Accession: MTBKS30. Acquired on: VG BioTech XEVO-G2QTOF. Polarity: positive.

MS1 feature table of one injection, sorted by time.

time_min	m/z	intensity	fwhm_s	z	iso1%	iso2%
1.52	206.016	1.1e2	1	-	-	-
1.52	206.010	2.0e2	3	-	-	-
1.52	287.978	1.4e2	1	-	-	-
1.53	188.093	4.6e2	3	-	-	-
1.53	147.030	2.2e2	1	-	-	-
1.53	202.144	1.8e2	2	-	-	-
1.53	186.075	1.7e2	1	-	-	-
1.53	275.997	1.4e2	1	-	-	-
1.53	193.929	1.4e2	1	-	-	-
1.53	123.052	1.3e2	1	-	-	-
1.53	145.049	1.2e2	1	-	-	-
1.53	188.087	3.5e2	1	-	-	-
1.53	114.969	1.3e2	3	-	-	-
1.53	344.086	4.1e2	1	-	-	-
1.53	182.983	1.7e2	1	-	-	-
1.53	111.004	1.4e2	1	-	-	-
1.53	142.083	1.4e2	2	-	-	-
1.53	242.070	1.3e2	1	-	-	-
1.54	144.104	2.4e2	1	-	-	-
1.54	135.944	2.3e2	2	-	-	-
1.54	113.962	2.3e2	4	-	-	-
1.54	148.057	1.8e2	1	-	-	-
1.54	159.966	1.3e2	2	-	-	-
1.54	142.122	1.8e2	2	-	-	-
1.54	142.958	1.4e2	1	-	-	-
1.54	263.958	1.2e2	1	-	-	-
1.55	143.957	1.6e2	1	-	-	-
1.55	344.096	3.9e2	3	-	-	-
1.55	291.952	3.8e2	2	-	-	-
1.55	186.958	3.0e2	3	-	-	-
1.55	202.948	2.7e2	2	-	-	-
1.55	147.075	1.9e2	2	-	-	-
1.55	189.033	1.3e2	1	-	-	-
1.55	308.095	1.2e2	1	-	-	-
1.55	229.155	3.8e2	5	-	-	-
1.55	110.009	2.4e2	3	-	-	-
1.55	172.055	1.5e2	1	-	-	-
1.55	277.042	1.5e2	2	-	-	-
1.56	189.039	2.3e2	2	-	-	-
1.56	200.166	2.0e2	2	-	-	-
1.56	242.140	1.9e2	1	-	-	-
1.57	277.068	1.4e2	2	-	-	-
1.57	123.056	1.5e2	1	-	-	-
1.57	130.970	3.2e2	2	-	-	-
1.57	111.008	2.1e2	3	-	-	-
1.57	84.043	1.6e2	2	-	-	-
1.57	241.156	4.1e2	6	-	-	-
1.57	294.190	3.4e2	5	-	-	-
1.58	190.068	1.7e2	2	-	-	-
1.58	178.085	1.3e2	2	-	-	-
1.58	190.076	1.7e2	4	-	-	-
1.58	202.952	3.9e2	11	-	-	-
1.58	160.107	3.6e2	2	-	-	-
1.58	147.931	1.3e2	3	-	-	-
1.58	162.076	1.3e2	7	-	-	-
1.59	143.960	1.7e2	2	-	-	-
1.59	200.170	1.7e2	1	-	-	-
1.59	174.075	1.6e2	4	-	-	-
1.59	115.038	1.3e2	1	-	-	-
1.59	381.078	1.4e2	4	-	-	-
1.59	139.963	1.2e2	4	-	-	-
1.60	332.137	1.8e2	4	-	-	-
1.60	142.122	1.3e2	4	-	-	-
1.60	206.104	1.3e2	5	-	-	-
1.60	245.115	1.2e2	1	-	-	-
1.60	172.058	2.2e2	5	-	-	-
1.60	163.941	1.9e2	4	-	-	-
1.60	346.125	1.6e2	3	-	-	-
1.60	142.087	1.6e2	4	-	-	-
1.60	200.126	1.3e2	3	-	-	-
1.60	184.980	1.3e2	3	-	-	-
1.60	251.139	1.2e2	2	-	-	-
1.60	148.061	2.8e2	6	-	-	-
1.60	206.015	1.6e2	5	-	-	-
1.63	242.065	3.2e2	6	-	-	-
1.63	98.984	1.9e2	3	-	-	-
1.63	277.064	1.2e2	2	-	-	-
1.63	115.041	1.2e2	2	-	-	-
1.63	198.154	4.6e2	3	-	-	-
1.63	210.924	1.8e2	4	-	-	-
1.63	182.987	1.5e2	5	-	-	-
1.63	97.966	1.3e2	2	-	-	-
1.63	346.111	1.3e2	3	-	-	-
1.63	160.110	1.2e2	1	-	-	-
1.63	171.990	1.2e2	2	-	-	-
1.64	199.153	2.7e2	1	-	-	-
1.64	153.043	2.1e2	4	-	-	-
1.64	123.053	1.5e2	3	-	-	-
1.64	165.053	1.4e2	3	-	-	-
1.64	132.141	1.3e2	2	-	-	-
1.64	145.930	1.2e2	3	-	-	-
1.64	135.944	2.6e2	6	-	-	-
1.64	172.064	2.2e2	4	-	-	-
1.64	139.006	2.1e2	1	-	-	-
1.64	204.084	1.6e2	1	-	-	-
1.64	117.933	1.2e2	4	-	-	-
1.65	113.962	2.0e2	5	-	-	-
1.65	96.961	1.5e2	1	-	-	-
1.65	115.039	1.2e2	3	-	-	-
1.65	294.194	1.7e2	2	-	-	-
1.65	186.954	2.8e2	2	-	-	-
1.65	242.069	1.2e2	1	-	-	-
1.66	159.965	1.5e2	2	-	-	-
1.66	156.967	1.2e2	1	-	-	-
1.66	84.044	1.2e2	2	-	-	-
1.66	184.984	1.4e2	4	-	-	-
1.66	147.079	1.2e2	2	-	-	-
1.67	142.962	1.6e2	2	-	-	-
1.67	143.963	1.2e2	2	-	-	-
1.67	190.072	4.2e2	1	1	16	-
1.67	165.057	2.2e2	2	-	-	-
1.67	110.007	1.4e2	3	-	-	-
1.67	139.004	1.2e2	1	-	-	-
1.68	190.068	2.7e2	2	-	-	-
1.68	186.951	1.9e2	2	-	-	-
1.68	332.562	1.3e2	2	-	-	-
1.68	184.978	1.1e2	2	-	-	-
1.68	85.031	1.2e2	2	-	-	-
1.68	204.089	1.7e2	3	-	-	-
1.68	291.950	1.6e2	1	-	-	-
1.68	199.151	1.6e2	2	-	-	-
1.68	153.039	1.5e2	3	-	-	-
1.69	142.120	1.9e2	4	-	-	-
1.69	148.063	1.8e2	2	-	-	-
1.69	113.962	1.7e2	5	-	-	-
1.69	153.129	1.4e2	2	-	-	-
1.70	202.143	3.4e2	1	-	-	-
1.70	135.948	1.6e2	2	-	-	-
1.70	110.010	1.3e2	4	-	-	-
1.70	206.010	1.3e2	2	-	-	-
1.70	158.115	1.9e2	3	-	-	-
1.71	202.949	3.5e2	1	-	-	-
1.71	172.053	1.5e2	2	-	-	-
1.72	148.059	3.1e2	5	-	-	-
1.72	211.066	1.3e2	4	-	-	-
1.72	345.096	1.2e2	2	-	-	-
1.72	158.119	2.7e2	2	-	-	-
1.73	172.060	3.7e2	4	-	-	-
1.73	181.052	2.6e2	3	-	-	-
1.73	278.124	2.5e2	2	-	-	-
1.73	167.068	2.1e2	3	-	-	-
1.73	127.037	2.1e2	9	-	-	-
1.73	145.047	1.8e2	8	-	-	-
1.74	292.022	3.8e2	6	-	-	-
1.74	204.089	2.1e2	5	-	-	-
1.74	145.051	1.8e2	3	-	-	-
1.74	189.036	1.2e2	7	-	-	-
1.74	175.054	1.2e2	4	-	-	-
1.75	128.952	2.8e2	7	-	-	-
1.75	159.965	1.4e2	4	-	-	-
1.75	166.085	1.4e2	2	-	-	-
1.75	202.146	4.3e2	4	-	-	-
1.75	163.062	1.7e2	4	-	-	-
1.75	227.143	1.6e2	2	-	-	-
1.75	215.141	1.3e2	3	-	-	-
1.76	136.075	3.9e2	4	-	-	-
1.76	101.023	3.6e2	4	-	-	-
1.79	203.079	3.9e2	7	-	-	-
1.79	98.985	1.6e2	8	-	-	-
1.79	306.154	1.4e2	9	-	-	-
1.79	85.065	1.2e2	7	-	-	-
1.79	149.930	1.2e2	16	-	-	-
1.81	142.122	3.6e2	5	-	-	-
1.81	156.066	1.3e2	8	-	-	-
1.83	206.085	3.5e2	4	-	-	-
1.83	307.081	2.4e2	6	-	-	-
1.83	201.038	2.3e2	6	-	-	-
1.83	321.093	2.3e2	6	-	-	-
1.83	242.150	1.8e2	7	-	-	-
1.83	202.946	1.7e2	5	-	-	-
1.83	476.127	1.6e2	3	-	-	-
1.84	130.085	1.8e2	3	-	-	-
1.84	286.090	1.7e2	6	-	-	-
1.84	244.081	1.4e2	6	-	-	-
1.85	415.208	1.2e2	4	-	-	-
1.87	268.100	3.4e2	4	-	-	-
1.87	128.950	3.2e2	17	-	-	-
1.87	133.108	2.0e2	5	-	-	-
1.87	149.062	1.6e2	5	-	-	-
1.87	163.039	1.5e2	8	-	-	-
1.87	135.041	1.4e2	3	-	-	-
1.87	339.070	4.6e2	4	-	-	-
1.87	212.091	3.3e2	6	-	-	-
1.87	355.100	2.1e2	4	-	-	-
1.87	173.568	2.0e2	3	-	-	-
1.88	322.149	2.0e2	7	-	-	-
1.88	238.086	1.8e2	4	-	-	-
1.88	335.074	1.8e2	4	-	-	-
1.89	259.070	4.3e2	5	-	-	-
1.89	325.137	4.2e2	3	-	-	-
1.89	188.127	2.7e2	4	-	-	-
1.89	154.049	1.7e2	6	-	-	-
1.89	251.134	1.2e2	7	-	-	-
1.90	186.955	2.7e2	18	-	-	-
1.90	163.036	2.0e2	3	-	-	-
1.90	356.128	1.4e2	3	-	-	-
1.90	152.056	1.2e2	7	-	-	-
1.91	182.984	2.4e2	11	-	-	-
1.91	143.036	1.3e2	6	-	-	-
1.93	305.172	3.0e2	4	-	-	-
